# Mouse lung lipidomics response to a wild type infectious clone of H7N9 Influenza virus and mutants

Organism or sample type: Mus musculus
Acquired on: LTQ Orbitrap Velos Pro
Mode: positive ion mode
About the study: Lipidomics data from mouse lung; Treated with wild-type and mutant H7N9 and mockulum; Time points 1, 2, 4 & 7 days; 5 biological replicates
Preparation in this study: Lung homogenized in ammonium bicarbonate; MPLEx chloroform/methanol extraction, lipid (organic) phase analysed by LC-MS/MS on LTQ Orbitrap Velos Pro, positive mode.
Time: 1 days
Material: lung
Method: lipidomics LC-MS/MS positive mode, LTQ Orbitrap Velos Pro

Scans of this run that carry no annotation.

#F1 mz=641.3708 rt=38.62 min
```text
[153.0105, 2]
[194.9633, 100]
[283.2697, 2]
[298.1989, 3]
[402.4929, 2]
[456.4137, 5]
[469.3706, 4]
[509.3376, 3]
[567.5496, 2]
[577.3127, 4]
[580.6242, 3]
[581.6574, 2]
[585.4531, 2]
[596.4578, 3]
[605.5647, 4]
[606.6663, 2]
[623.4496, 8]
[624.4663, 3]
```

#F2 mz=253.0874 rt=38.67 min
```text
[108.9861, 3]
[121.0682, 2]
[123.1670, 3]
[133.1158, 2]
[149.1077, 4]
[169.0654, 10]
[175.0383, 3]
[177.1145, 2]
[183.2116, 4]
[193.1026, 18]
[194.2226, 3]
[195.0359, 87]
[197.1924, 10]
[207.2396, 12]
[210.9860, 90]
[217.1903, 25]
[217.9410, 3]
[225.1755, 8]
[235.1839, 100]
[236.0524, 5]
```

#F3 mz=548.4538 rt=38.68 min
```text
[100.1116, 100]
[101.1149, 35]
[109.1008, 4]
[185.9901, 3]
[227.7829, 4]
[268.1950, 4]
[270.2408, 6]
[363.2873, 5]
[460.9478, 4]
[461.2577, 10]
[548.4534, 5]
```

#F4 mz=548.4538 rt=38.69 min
```text
[123.0720, 7]
[221.1605, 5]
[237.2173, 11]
[270.2321, 12]
[293.2750, 7]
[313.3506, 6]
[345.3689, 5]
[348.3056, 9]
[443.3128, 10]
[448.3401, 34]
[449.3302, 100]
[461.1418, 24]
[472.3415, 6]
[485.3123, 14]
[488.4739, 8]
[490.5392, 7]
[503.4034, 41]
[512.5154, 16]
[513.4490, 9]
[529.6295, 12]
[530.4617, 80]
[531.3919, 50]
```

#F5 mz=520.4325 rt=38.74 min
```text
[155.0607, 6]
[282.0715, 6]
[290.0294, 6]
[321.2588, 5]
[390.3456, 15]
[421.2969, 6]
[433.2305, 6]
[439.2688, 9]
[443.3586, 6]
[446.3416, 14]
[447.4229, 34]
[457.3344, 36]
[460.3600, 17]
[461.2757, 6]
[475.3217, 100]
[476.4766, 7]
[484.4021, 6]
[493.3539, 6]
[502.4616, 85]
[503.3582, 98]
[504.1794, 11]
[511.7852, 12]
```

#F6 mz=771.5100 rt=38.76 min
```text
[194.9812, 12]
[196.0289, 2]
[197.0850, 3]
[269.2695, 3]
[313.3406, 4]
[343.3040, 3]
[433.3047, 5]
[459.3625, 5]
[576.6262, 2]
[577.6847, 10]
[597.5665, 5]
[598.6858, 10]
[599.5857, 100]
[600.5532, 3]
[617.6527, 3]
[673.6362, 4]
[711.8152, 3]
[712.6503, 4]
[753.5594, 8]
[754.6572, 2]
```

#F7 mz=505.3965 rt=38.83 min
```text
[189.1632, 9]
[207.1012, 6]
[215.2603, 14]
[222.1985, 7]
[269.2130, 13]
[305.2236, 7]
[319.2874, 7]
[341.2785, 6]
[347.2962, 6]
[353.4002, 19]
[370.8043, 22]
[372.2114, 12]
[375.2852, 20]
[416.1596, 6]
[428.3097, 34]
[429.3606, 14]
[447.4913, 17]
[448.4636, 5]
[459.2381, 32]
[460.4139, 100]
[487.5896, 34]
[489.3663, 23]
```

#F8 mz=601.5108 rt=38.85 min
```text
[161.1585, 7]
[163.0667, 6]
[203.2253, 5]
[204.2290, 4]
[239.2794, 7]
[263.2489, 7]
[265.3087, 13]
[269.2282, 5]
[270.2723, 7]
[289.2670, 5]
[313.2538, 46]
[314.2552, 100]
[315.2313, 55]
[319.2928, 12]
[345.1763, 28]
[509.5206, 5]
[527.6409, 7]
[541.5250, 5]
[543.3735, 5]
[545.5593, 5]
[583.4238, 10]
[584.5083, 5]
```

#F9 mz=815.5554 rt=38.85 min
```text
[95.0851, 2]
[124.9992, 3]
[184.0721, 100]
[185.0757, 8]
[198.9729, 55]
[199.9765, 2]
[216.9827, 4]
[313.2720, 15]
[537.2549, 3]
[559.2316, 2]
[599.5004, 15]
```

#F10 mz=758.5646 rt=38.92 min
```text
[184.0179, 100]
[281.0433, 18]
[341.0392, 4]
[355.1581, 4]
[415.0735, 3]
[429.0978, 11]
[503.2711, 14]
[504.1348, 2]
[617.6361, 5]
[660.6367, 3]
[699.5472, 6]
[740.5602, 4]
[741.5721, 2]
```

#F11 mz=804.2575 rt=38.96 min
```text
[121.1013, 2]
[124.9990, 3]
[149.0441, 2]
[184.0721, 100]
[185.0759, 6]
[251.2337, 2]
[261.2170, 3]
[279.2303, 3]
[281.0491, 3]
[284.9624, 2]
[285.0098, 2]
[299.0597, 4]
[341.0176, 2]
[341.3009, 3]
[355.0677, 13]
[359.0272, 3]
[605.5405, 3]
[619.5212, 15]
[621.4839, 4]
```

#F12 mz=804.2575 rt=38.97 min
```text
[184.0477, 10]
[223.0977, 5]
[266.9985, 8]
[281.0294, 50]
[297.0435, 15]
[341.0121, 14]
[355.0750, 39]
[371.0706, 54]
[389.0042, 11]
[419.3104, 10]
[429.0882, 58]
[445.0949, 43]
[503.1165, 100]
[519.2349, 24]
[523.3575, 5]
[524.3259, 4]
[618.6034, 5]
[619.5928, 62]
[741.1064, 65]
[745.5862, 9]
[785.6311, 12]
[786.6602, 15]
```

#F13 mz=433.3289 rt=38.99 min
```text
[85.1077, 26]
[99.0542, 12]
[127.0448, 43]
[141.0708, 46]
[148.9485, 34]
[275.0602, 100]
[289.0517, 93]
[293.0925, 19]
[307.1371, 20]
[318.8615, 4]
[320.8543, 23]
[322.8480, 18]
[345.0478, 3]
[415.3901, 10]
```

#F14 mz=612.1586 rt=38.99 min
```text
[149.0439, 17]
[221.0822, 24]
[222.0831, 6]
[223.0636, 26]
[225.0418, 12]
[239.0940, 14]
[241.0905, 5]
[281.0496, 30]
[283.0478, 10]
[285.0085, 27]
[286.0073, 11]
[287.0046, 21]
[299.0602, 40]
[300.0598, 4]
[301.0584, 13]
[355.0676, 100]
[356.0683, 34]
[357.0653, 79]
[400.9877, 4]
[402.9836, 11]
[417.0326, 8]
[420.9894, 5]
```

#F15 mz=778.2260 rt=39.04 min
```text
[183.9501, 7]
[280.9882, 11]
[282.0138, 4]
[283.0425, 5]
[297.0334, 4]
[355.0581, 8]
[356.1142, 5]
[357.0206, 7]
[371.0379, 12]
[372.1802, 7]
[373.0748, 12]
[429.0841, 9]
[430.1032, 8]
[431.0493, 13]
[445.1695, 7]
[446.2293, 7]
[447.1101, 11]
[503.0431, 13]
[504.0999, 11]
[505.1035, 32]
[521.1996, 8]
[743.0619, 100]
```

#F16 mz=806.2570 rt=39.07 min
```text
[183.9956, 43]
[281.1764, 42]
[282.1155, 27]
[355.0159, 39]
[356.1074, 24]
[357.2018, 32]
[371.0012, 44]
[372.1214, 26]
[373.1609, 28]
[429.1912, 43]
[430.1829, 25]
[431.1877, 42]
[445.2432, 36]
[446.1443, 30]
[447.1805, 39]
[503.1317, 25]
[504.0914, 33]
[505.1141, 100]
[521.2092, 19]
[620.7104, 17]
[742.5923, 21]
[743.2377, 90]
```

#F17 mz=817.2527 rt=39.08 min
```text
[184.0936, 13]
[185.0680, 3]
[219.2018, 4]
[599.6959, 4]
[600.5764, 37]
[601.5427, 50]
[631.7236, 3]
[632.7468, 15]
[633.6866, 100]
[634.6090, 3]
[645.6722, 12]
[646.5931, 4]
[713.5524, 3]
[717.7401, 3]
[737.5149, 3]
[745.2035, 6]
[759.6675, 10]
[772.6194, 3]
[773.6631, 8]
[799.7834, 6]
[800.6349, 17]
[801.4089, 3]
```

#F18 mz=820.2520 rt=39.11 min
```text
[105.0698, 2]
[120.9655, 14]
[124.0364, 4]
[184.0721, 68]
[195.0014, 100]
[196.0042, 2]
[222.0122, 62]
[313.2720, 2]
[448.3386, 3]
[621.2703, 2]
[621.4792, 7]
[625.5135, 7]
[626.5208, 4]
[647.4994, 9]
[648.5062, 7]
[697.3586, 2]
[789.7089, 2]
```

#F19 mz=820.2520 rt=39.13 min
```text
[184.0408, 8]
[194.9396, 12]
[221.9639, 17]
[575.5342, 7]
[576.5884, 3]
[599.5380, 3]
[602.6364, 7]
[603.7385, 3]
[621.6011, 14]
[625.5334, 13]
[626.6498, 6]
[633.6055, 3]
[634.6453, 11]
[635.6608, 7]
[647.5544, 100]
[648.5724, 50]
[719.5630, 13]
[760.8068, 2]
[761.5842, 3]
[801.4535, 4]
[802.5641, 5]
[803.5304, 2]
```

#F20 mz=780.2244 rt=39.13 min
```text
[183.9564, 8]
[281.1072, 5]
[299.0672, 4]
[357.0652, 7]
[371.0782, 7]
[373.0879, 14]
[374.0650, 6]
[375.1122, 7]
[431.0799, 14]
[432.1364, 6]
[433.1831, 7]
[447.1424, 11]
[448.1430, 7]
[449.1664, 6]
[505.0761, 18]
[506.1218, 13]
[507.1789, 18]
[521.2198, 5]
[523.1390, 6]
[639.5341, 6]
[743.4642, 5]
[745.0946, 100]
```

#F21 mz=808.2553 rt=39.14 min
```text
[184.0147, 29]
[281.0651, 10]
[283.0640, 16]
[357.1327, 12]
[371.1555, 9]
[372.0976, 10]
[373.1534, 13]
[429.1765, 9]
[431.1312, 12]
[432.1815, 9]
[433.1917, 10]
[447.2244, 10]
[448.2644, 10]
[504.2576, 9]
[505.1815, 25]
[506.1685, 13]
[507.1562, 23]
[623.5515, 100]
[745.2415, 31]
[751.4825, 15]
[752.6056, 13]
[790.6897, 14]
```

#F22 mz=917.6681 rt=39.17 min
```text
[469.3733, 58]
[470.3653, 100]
[471.3581, 55]
[471.9736, 3]
[899.7466, 2]
```

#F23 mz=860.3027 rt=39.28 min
```text
[207.9229, 9]
[579.3466, 3]
[600.6552, 7]
[615.6826, 2]
[626.5857, 3]
[652.7255, 7]
[653.7307, 16]
[657.6882, 3]
[673.7086, 4]
[674.6467, 23]
[675.6659, 100]
[703.4885, 3]
[761.6689, 4]
[762.7565, 5]
[771.8470, 3]
[772.7117, 21]
[773.6160, 37]
[800.6907, 8]
[824.7607, 3]
[841.7662, 11]
[842.6061, 17]
[843.5681, 4]
```

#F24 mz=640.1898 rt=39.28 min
```text
[102.0364, 6]
[184.0733, 10]
[223.0617, 28]
[272.0127, 7]
[273.3252, 5]
[281.0501, 48]
[283.2573, 6]
[297.0798, 26]
[299.0604, 48]
[334.3555, 7]
[341.2990, 6]
[351.7911, 6]
[355.0677, 100]
[455.3300, 6]
[564.1844, 6]
[583.2419, 14]
[584.2305, 8]
[629.9033, 6]
```

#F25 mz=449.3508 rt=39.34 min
```text
[85.1201, 23]
[99.0886, 20]
[141.0782, 71]
[142.1070, 62]
[143.0984, 17]
[148.9869, 2]
[149.9977, 5]
[288.2236, 4]
[289.2729, 47]
[290.2028, 95]
[291.1631, 100]
[308.2928, 16]
[309.2275, 26]
[431.2794, 7]
[433.1604, 3]
```

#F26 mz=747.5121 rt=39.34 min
```text
[184.0721, 100]
[185.0757, 18]
[366.1892, 2]
[369.3527, 2]
[408.0335, 2]
[447.3372, 3]
[463.2114, 5]
[465.2330, 3]
[701.5772, 2]
```

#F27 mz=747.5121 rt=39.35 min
```text
[184.0794, 61]
[185.0835, 16]
[301.1315, 15]
[337.3636, 10]
[362.3660, 12]
[363.3308, 22]
[364.3318, 28]
[365.3579, 33]
[383.3071, 9]
[434.3636, 22]
[435.4185, 8]
[463.3389, 17]
[469.5277, 12]
[559.5984, 10]
[575.5917, 100]
[606.5740, 24]
[621.5734, 14]
[649.7340, 14]
[688.6395, 9]
[711.6819, 10]
[729.5310, 57]
[730.5581, 14]
```

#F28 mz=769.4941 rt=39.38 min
```text
[194.8968, 41]
[575.5380, 40]
[597.4966, 100]
[598.1890, 3]
[615.5771, 6]
[628.5490, 3]
```

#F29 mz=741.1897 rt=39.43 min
```text
[184.0902, 24]
[383.2051, 14]
[405.3799, 15]
[469.3613, 13]
[485.4072, 17]
[539.2632, 13]
[578.0109, 14]
[599.6918, 13]
[600.6732, 67]
[615.3568, 13]
[617.6211, 23]
[642.6490, 30]
[643.6159, 58]
[653.6549, 24]
[680.5295, 17]
[681.6946, 98]
[682.6069, 57]
[696.5217, 18]
[697.5657, 31]
[722.6877, 34]
[723.6150, 100]
[724.5920, 29]
```

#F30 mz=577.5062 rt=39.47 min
```text
[121.0656, 19]
[135.0555, 18]
[163.1201, 16]
[221.0991, 24]
[239.1966, 65]
[240.2220, 55]
[241.1589, 18]
[247.2219, 23]
[263.2431, 45]
[264.1981, 89]
[265.2488, 88]
[302.2167, 18]
[319.2389, 80]
[320.2365, 93]
[321.2510, 81]
[341.2318, 16]
[503.4653, 32]
[517.3977, 20]
[521.5100, 28]
[541.4870, 26]
[559.5443, 100]
[560.4222, 26]
```

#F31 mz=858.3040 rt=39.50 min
```text
[100.1116, 18]
[120.9655, 20]
[148.9528, 4]
[184.0720, 16]
[207.9967, 100]
[283.0180, 26]
[349.7177, 4]
[362.0105, 3]
[363.9435, 4]
[379.2125, 4]
[441.6629, 4]
[651.5331, 17]
[673.5115, 38]
[697.9180, 4]
[732.3207, 4]
[770.4726, 22]
[771.4831, 42]
[841.2023, 4]
```

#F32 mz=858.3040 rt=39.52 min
```text
[207.9080, 9]
[283.0453, 10]
[500.3333, 2]
[502.8402, 3]
[575.7129, 4]
[576.6134, 3]
[597.6906, 6]
[598.5245, 4]
[615.6639, 4]
[651.6089, 14]
[671.6041, 3]
[672.7528, 7]
[673.5612, 100]
[691.6906, 3]
[760.7579, 7]
[769.6470, 6]
[770.5491, 32]
[771.5361, 69]
[773.0493, 2]
[773.6570, 2]
[798.7798, 3]
[840.5277, 12]
```

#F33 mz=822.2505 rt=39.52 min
```text
[120.9655, 8]
[124.9988, 2]
[184.0721, 100]
[185.0757, 6]
[195.0016, 12]
[222.0123, 31]
[223.0162, 3]
[622.4839, 4]
[639.4974, 3]
```

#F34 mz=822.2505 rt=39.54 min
```text
[184.0658, 45]
[222.0121, 67]
[223.0897, 13]
[433.2929, 11]
[575.5474, 14]
[576.5461, 13]
[604.5276, 10]
[622.6392, 20]
[627.7950, 11]
[636.6461, 16]
[637.6432, 100]
[647.6367, 11]
[648.6127, 15]
[649.5411, 68]
[650.6240, 19]
[719.5320, 10]
[720.4769, 36]
[734.5911, 9]
[762.6083, 25]
[763.6072, 41]
[803.7489, 37]
[804.6520, 91]
```

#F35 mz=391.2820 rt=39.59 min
```text
[71.0960, 12]
[113.0783, 35]
[148.9611, 98]
[166.9506, 19]
[260.9904, 23]
[279.1114, 100]
[279.9909, 2]
[373.2658, 6]
```

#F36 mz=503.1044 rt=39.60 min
```text
[147.0650, 7]
[149.0439, 100]
[167.0544, 22]
[221.0827, 20]
[239.0929, 10]
[281.0492, 65]
[299.0600, 77]
[326.9640, 10]
[341.0160, 12]
[344.9743, 44]
[359.0258, 18]
[415.0342, 38]
```

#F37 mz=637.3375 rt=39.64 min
```text
[215.1207, 3]
[229.0846, 6]
[267.1999, 2]
[281.1613, 3]
[285.1484, 5]
[297.1308, 15]
[311.1176, 4]
[319.0412, 2]
[337.1936, 4]
[353.1931, 21]
[367.2367, 11]
[375.1038, 37]
[385.2247, 4]
[417.1823, 4]
[431.2098, 100]
[432.1676, 3]
[581.3066, 13]
```

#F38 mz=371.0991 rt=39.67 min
```text
[116.9675, 18]
[118.9830, 2]
[159.0139, 3]
[192.8963, 2]
[195.0348, 100]
[266.9974, 3]
[268.9483, 8]
[285.0081, 18]
[310.9953, 9]
[329.0059, 9]
[353.0420, 4]
[355.0679, 15]
```

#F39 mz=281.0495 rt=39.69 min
```text
[265.0184, 13]
[266.9976, 3]
[281.0497, 100]
```

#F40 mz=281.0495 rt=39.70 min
```text
[111.1493, 3]
[123.1174, 5]
[149.0952, 3]
[151.0948, 3]
[157.0318, 4]
[165.1063, 6]
[167.1807, 4]
[169.0504, 6]
[175.1660, 3]
[179.0834, 4]
[193.1736, 6]
[205.2393, 4]
[207.0510, 9]
[211.0796, 4]
[221.1733, 9]
[223.2135, 8]
[235.2418, 10]
[239.1622, 7]
[245.2377, 11]
[263.1731, 100]
[264.2447, 10]
[265.0613, 3]
```

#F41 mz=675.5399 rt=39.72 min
```text
[184.0346, 100]
[657.6093, 12]
```

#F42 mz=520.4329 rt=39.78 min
```text
[155.1555, 6]
[169.2059, 14]
[281.1454, 10]
[282.0738, 9]
[307.2732, 6]
[390.3484, 12]
[417.4643, 6]
[433.4453, 6]
[447.4899, 9]
[457.3265, 20]
[460.2719, 18]
[461.5323, 7]
[462.5316, 11]
[473.7310, 6]
[475.3250, 76]
[484.5198, 9]
[485.4275, 15]
[492.2574, 7]
[501.6098, 15]
[502.5897, 85]
[503.4182, 100]
[504.2580, 28]
```

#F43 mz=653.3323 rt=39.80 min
```text
[353.1413, 6]
[369.2088, 4]
[383.1568, 4]
[391.1064, 21]
[401.2607, 3]
[417.1779, 3]
[447.1493, 100]
[597.3145, 23]
[635.4407, 2]
```

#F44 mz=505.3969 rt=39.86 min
```text
[135.1198, 9]
[139.1138, 6]
[155.0193, 7]
[281.0326, 27]
[282.0937, 11]
[283.0860, 9]
[307.2567, 6]
[316.1581, 8]
[344.1063, 8]
[371.2633, 11]
[374.3040, 11]
[405.4863, 5]
[415.0607, 5]
[442.3326, 10]
[447.2782, 11]
[459.4824, 14]
[460.4162, 100]
[469.3888, 11]
[487.4956, 49]
[489.4595, 16]
[497.4667, 10]
[505.3954, 12]
```

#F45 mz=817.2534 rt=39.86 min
```text
[110.0560, 5]
[140.0346, 6]
[184.0720, 100]
[185.0753, 12]
[198.9733, 25]
[320.0917, 5]
[390.3417, 6]
[443.4671, 5]
[649.5571, 6]
[804.4254, 5]
```

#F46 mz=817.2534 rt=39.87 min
```text
[183.9613, 52]
[198.9802, 16]
[327.3935, 6]
[514.4561, 7]
[535.9948, 9]
[599.6321, 15]
[600.6243, 35]
[631.6146, 61]
[632.6643, 100]
[633.6084, 7]
[641.7399, 11]
[645.5609, 16]
[663.6387, 8]
[715.9515, 6]
[718.5577, 6]
[719.6434, 8]
[742.5427, 11]
[756.7433, 14]
[757.6285, 20]
[773.2212, 14]
[798.7562, 26]
[799.8409, 22]
```

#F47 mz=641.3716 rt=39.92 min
```text
[195.0029, 85]
[195.9466, 28]
[223.1131, 17]
[283.3527, 15]
[337.6841, 16]
[355.3387, 27]
[371.1757, 48]
[433.5303, 19]
[435.3009, 21]
[445.0512, 37]
[497.2276, 26]
[502.0854, 16]
[528.2209, 17]
[561.5439, 44]
[579.4733, 28]
[584.3843, 27]
[593.1974, 100]
[597.5668, 20]
[607.5977, 30]
[623.9216, 26]
[624.6604, 72]
[625.4970, 78]
```

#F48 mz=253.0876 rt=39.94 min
```text
[100.1071, 2]
[109.0989, 3]
[123.1280, 3]
[132.9842, 2]
[135.0353, 2]
[151.0951, 5]
[168.9972, 8]
[174.9616, 4]
[179.0927, 4]
[189.0826, 3]
[193.0870, 13]
[195.0451, 68]
[197.1431, 15]
[207.1706, 12]
[210.2112, 3]
[210.9647, 100]
[217.1489, 20]
[221.1949, 3]
[225.1175, 3]
[235.1562, 83]
```

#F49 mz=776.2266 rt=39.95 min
```text
[112.8935, 5]
[113.9150, 5]
[155.0230, 5]
[184.0722, 100]
[187.8727, 6]
[220.8759, 5]
[223.0617, 12]
[225.0414, 8]
[281.0489, 15]
[285.0083, 13]
[299.0598, 21]
[341.0153, 10]
[355.0682, 47]
[359.0251, 13]
[400.3433, 6]
[447.3325, 15]
[632.1600, 6]
[642.0192, 5]
[733.5724, 7]
```

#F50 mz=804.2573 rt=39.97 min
```text
[104.1063, 4]
[113.9234, 4]
[129.8542, 4]
[184.0721, 100]
[187.8580, 3]
[223.0627, 5]
[230.8446, 4]
[249.2313, 4]
[299.0621, 5]
[328.7321, 4]
[355.0684, 15]
[359.0215, 5]
[436.2186, 4]
[437.8602, 4]
[454.1386, 4]
[459.1566, 3]
[540.2916, 4]
[619.5286, 11]
[621.4821, 8]
[634.4682, 4]
[663.4903, 8]
[752.2092, 4]
```

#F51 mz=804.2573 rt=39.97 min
```text
[184.0055, 9]
[266.9818, 6]
[281.0783, 44]
[297.0383, 16]
[340.9749, 8]
[355.1257, 32]
[371.0546, 43]
[389.2082, 7]
[429.0559, 50]
[445.0831, 44]
[503.1253, 100]
[519.1395, 24]
[609.5647, 5]
[618.6398, 4]
[619.5726, 67]
[663.5479, 6]
[717.4851, 6]
[741.0438, 66]
[744.5227, 6]
[745.5717, 12]
[761.5571, 4]
[786.7267, 12]
```

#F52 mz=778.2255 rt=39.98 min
```text
[183.9665, 20]
[280.9791, 10]
[355.0300, 9]
[357.0197, 7]
[361.2806, 13]
[371.0976, 10]
[372.0737, 6]
[373.1044, 8]
[418.2597, 20]
[429.0560, 10]
[431.0595, 11]
[445.0070, 9]
[446.1622, 6]
[447.2346, 12]
[502.9590, 16]
[504.1329, 19]
[505.1535, 35]
[521.2491, 10]
[593.6018, 7]
[637.5808, 9]
[743.0498, 100]
[760.5470, 22]
```

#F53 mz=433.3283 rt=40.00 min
```text
[85.1200, 30]
[127.0499, 49]
[141.0849, 64]
[148.9687, 21]
[167.1160, 3]
[208.9679, 3]
[210.9742, 3]
[275.0896, 92]
[275.7549, 3]
[289.1124, 100]
[293.1435, 24]
[307.1880, 25]
[319.0376, 4]
[320.9313, 35]
[322.0045, 3]
[322.9350, 25]
[323.8498, 2]
[345.0925, 5]
[370.3170, 2]
[414.7277, 2]
[415.3826, 12]
[416.3521, 4]
```

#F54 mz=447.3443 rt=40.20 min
```text
[85.1195, 13]
[99.0973, 12]
[141.0892, 58]
[148.9709, 6]
[287.8784, 3]
[289.0832, 100]
[307.1837, 22]
```

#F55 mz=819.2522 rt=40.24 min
```text
[90.9437, 7]
[102.0543, 7]
[184.0722, 100]
[185.0759, 5]
[195.0015, 25]
[195.0992, 5]
[198.9730, 63]
[199.9766, 7]
[439.2249, 6]
[443.8486, 5]
[463.2151, 9]
[481.2308, 6]
[509.1641, 4]
[538.2413, 6]
[562.2453, 16]
[575.5027, 15]
[601.5094, 6]
[602.5156, 10]
[621.2991, 4]
[660.0480, 4]
[667.6368, 4]
[800.3970, 4]
```

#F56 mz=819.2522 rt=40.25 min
```text
[184.1174, 5]
[199.0218, 4]
[463.2686, 11]
[562.3190, 4]
[575.5839, 100]
[601.5936, 58]
[602.5905, 60]
[620.5885, 3]
[633.6096, 21]
[634.6270, 41]
[635.3424, 3]
[646.7737, 3]
[647.6755, 10]
[689.5082, 5]
[690.5204, 4]
[731.5002, 3]
[759.6091, 3]
[773.6813, 5]
[774.6451, 5]
[783.6643, 3]
[800.6572, 9]
[801.6006, 11]
```

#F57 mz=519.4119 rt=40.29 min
```text
[281.1248, 16]
[300.1369, 6]
[327.2870, 8]
[371.2949, 7]
[419.3960, 9]
[429.3752, 14]
[431.4854, 8]
[433.4871, 7]
[443.5125, 9]
[457.4709, 8]
[459.4124, 14]
[460.4400, 8]
[461.5117, 22]
[474.3906, 45]
[477.3524, 12]
[483.5621, 10]
[487.5296, 7]
[500.7171, 27]
[501.5944, 100]
[502.4614, 50]
[503.3215, 28]
[510.4637, 6]
```

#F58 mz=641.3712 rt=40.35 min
```text
[194.9899, 100]
[339.2818, 7]
[355.3019, 4]
[365.3503, 5]
[375.1653, 5]
[376.2811, 5]
[377.2004, 7]
[378.1998, 4]
[432.2750, 5]
[433.2953, 17]
[434.2292, 14]
[456.4429, 10]
[543.3517, 8]
[577.7000, 5]
[578.5765, 9]
[581.1939, 6]
[583.3854, 4]
[584.3202, 4]
[585.5046, 7]
[622.6301, 4]
[623.4683, 19]
[624.5260, 13]
```

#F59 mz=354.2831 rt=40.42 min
```text
[103.0498, 100]
[175.0865, 72]
[266.9663, 12]
[309.2229, 3]
[337.2662, 32]
```

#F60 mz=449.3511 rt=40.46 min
```text
[86.1014, 7]
[99.0934, 15]
[100.1269, 7]
[141.0352, 56]
[142.0392, 49]
[143.0753, 9]
[148.9598, 5]
[149.9937, 5]
[242.9947, 4]
[288.3090, 4]
[289.1747, 35]
[290.1382, 100]
[291.0956, 93]
[307.2188, 3]
[308.1121, 15]
[309.1444, 18]
[393.1878, 3]
[404.2516, 2]
[431.3455, 11]
[432.2645, 3]
[433.0700, 5]
```

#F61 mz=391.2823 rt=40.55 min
```text
[71.0884, 13]
[113.0275, 31]
[148.9191, 100]
[166.9427, 23]
[233.0776, 2]
[260.9887, 23]
[279.0734, 99]
[373.2953, 7]
```

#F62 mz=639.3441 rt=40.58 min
```text
[281.1289, 2]
[282.1320, 1]
[311.1393, 3]
[312.1429, 3]
[313.1440, 1]
[337.1908, 2]
[338.1950, 3]
[339.1976, 1]
[354.1887, 1]
[367.2015, 5]
[368.2053, 8]
[369.2071, 2]
[375.1104, 4]
[376.1141, 4]
[377.1164, 1]
[385.2118, 1]
[386.2152, 2]
[418.1620, 1]
[431.1722, 14]
[432.1758, 24]
[433.1784, 9]
[639.3453, 100]
```

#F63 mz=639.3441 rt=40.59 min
```text
[311.1365, 4]
[312.1211, 4]
[318.9900, 3]
[337.1716, 3]
[338.1960, 4]
[353.2338, 2]
[354.1791, 3]
[367.1996, 8]
[368.2114, 12]
[369.2039, 3]
[375.1053, 33]
[376.0897, 34]
[377.0800, 8]
[385.2068, 3]
[386.2016, 4]
[417.1805, 3]
[418.2386, 3]
[431.2018, 62]
[432.1706, 100]
[433.1686, 26]
[582.3318, 4]
[583.2987, 2]
```
